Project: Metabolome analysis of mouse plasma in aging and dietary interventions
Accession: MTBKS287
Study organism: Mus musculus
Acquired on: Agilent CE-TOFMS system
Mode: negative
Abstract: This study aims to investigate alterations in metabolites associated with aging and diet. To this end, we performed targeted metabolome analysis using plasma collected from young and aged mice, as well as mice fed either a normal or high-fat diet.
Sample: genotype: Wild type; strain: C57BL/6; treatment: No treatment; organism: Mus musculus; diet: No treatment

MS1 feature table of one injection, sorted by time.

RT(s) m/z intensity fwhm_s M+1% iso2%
1162 118.976 1.8e3 3 - -
1162 124.035 1.7e3 24 - -
1163 194.993 3.0e3 13 - -
1163 118.059 1.9e3 8 - -
1163 121.984 1.4e3 6 - -
1164 144.995 2.5e3 23 - -
1164 118.349 2.0e3 4 - -
1164 118.792 1.5e3 5 - -
1164 58.740 4.2e3 7 - -
1164 61.276 2.3e3 7 - -
1164 92.638 1.6e3 6 - -
1164 61.696 1.6e3 8 - -
1164 152.063 1.5e3 5 - -
1165 106.024 1.9e3 45 - -
1166 72.996 1.3e3 5 - -
1166 60.541 3.8e3 3 - -
1167 94.018 4.1e3 5 - -
1167 61.089 2.8e3 5 - -
1167 118.571 2.0e3 3 - -
1167 118.666 1.8e3 9 - -
1168 61.390 2.0e3 5 - -
1168 60.754 3.1e3 7 - -
1168 121.355 2.0e3 5 - -
1168 106.021 1.6e3 9 - -
1170 120.172 7.1e3 3 - -
1170 61.472 1.8e3 8 - -
1170 60.328 5.3e3 5 - -
1170 94.015 4.5e3 7 - -
1170 60.826 2.8e3 5 - -
1170 61.691 1.5e3 5 - -
1170 61.719 1.5e3 5 - -
1171 118.159 1.9e3 5 - -
1174 60.867 2.7e3 3 - -
1174 60.813 2.9e3 7 - -
1175 60.355 4.9e3 8 - -
1175 61.326 2.1e3 4 - -
1175 61.851 1.4e3 3 - -
1176 121.380 2.0e3 5 - -
1176 121.496 1.8e3 7 - -
1176 682.026 1.6e3 28 - -
1177 123.993 1.9e3 14 - -
1178 61.682 1.5e3 5 - -
1178 60.563 3.7e3 5 - -
1178 61.911 1.7e3 3 - -
1180 60.536 3.9e3 6 - -
1180 92.313 3.4e3 9 - -
1180 121.175 2.2e3 5 - -
1180 118.399 2.0e3 5 - -
1181 58.971 4.3e3 7 - -
1181 60.763 3.0e3 5 - -
1181 72.995 1.5e3 38 - -
1181 92.744 1.3e3 6 - -
1182 121.354 2.0e3 13 - -
1182 61.518 1.7e3 6 - -
1182 60.699 3.3e3 6 - -
1182 77.023 1.6e3 10 - -
1183 194.994 2.8e3 6 - -
1183 118.970 1.7e3 5 - -
1183 121.540 1.7e3 10 - -
1183 122.176 1.3e3 6 - -
1184 294.988 2.1e3 5 - -
1184 61.326 2.0e3 5 - -
1184 120.791 2.9e3 5 - -
1184 152.063 1.6e3 5 - -
1184 141.017 1.3e3 23 - -
1186 60.184 6.7e3 17 - -
1186 120.344 4.9e3 3 - -
1186 58.637 3.8e3 4 - -
1187 118.324 1.9e3 5 - -
1187 118.716 1.7e3 5 - -
1187 61.901 1.4e3 9 - -
1188 60.908 2.4e3 5 - -
1188 58.793 4.0e3 5 - -
1189 60.147 7.2e3 6 - -
1190 121.675 1.5e3 5 - -
1190 121.791 1.4e3 5 - -
1191 118.748 1.7e3 7 - -
1191 64.993 1.3e3 13 - -
1192 120.830 2.8e3 16 - -
1192 123.992 1.8e3 23 - -
1192 118.811 1.6e3 9 - -
1192 60.450 4.2e3 5 - -
1193 61.527 1.7e3 7 - -
1194 60.423 4.5e3 5 - -
1194 118.172 2.1e3 6 - -
1194 121.431 1.9e3 5 - -
1194 61.764 1.5e3 5 - -
1195 60.396 4.5e3 3 - -
1195 62.031 2.4e3 3 - -
1195 118.647 1.8e3 4 - -
1195 118.932 1.7e3 5 - -
1195 150.047 1.4e3 33 - -
1196 60.166 6.9e3 14 - -
1196 58.669 3.9e3 5 - -
1196 121.778 1.5e3 5 - -
1197 120.919 2.5e3 5 - -
1197 92.458 2.3e3 11 - -
1197 121.541 1.7e3 5 - -
1198 152.058 2.0e3 58 - -
1198 61.636 1.6e3 4 - -
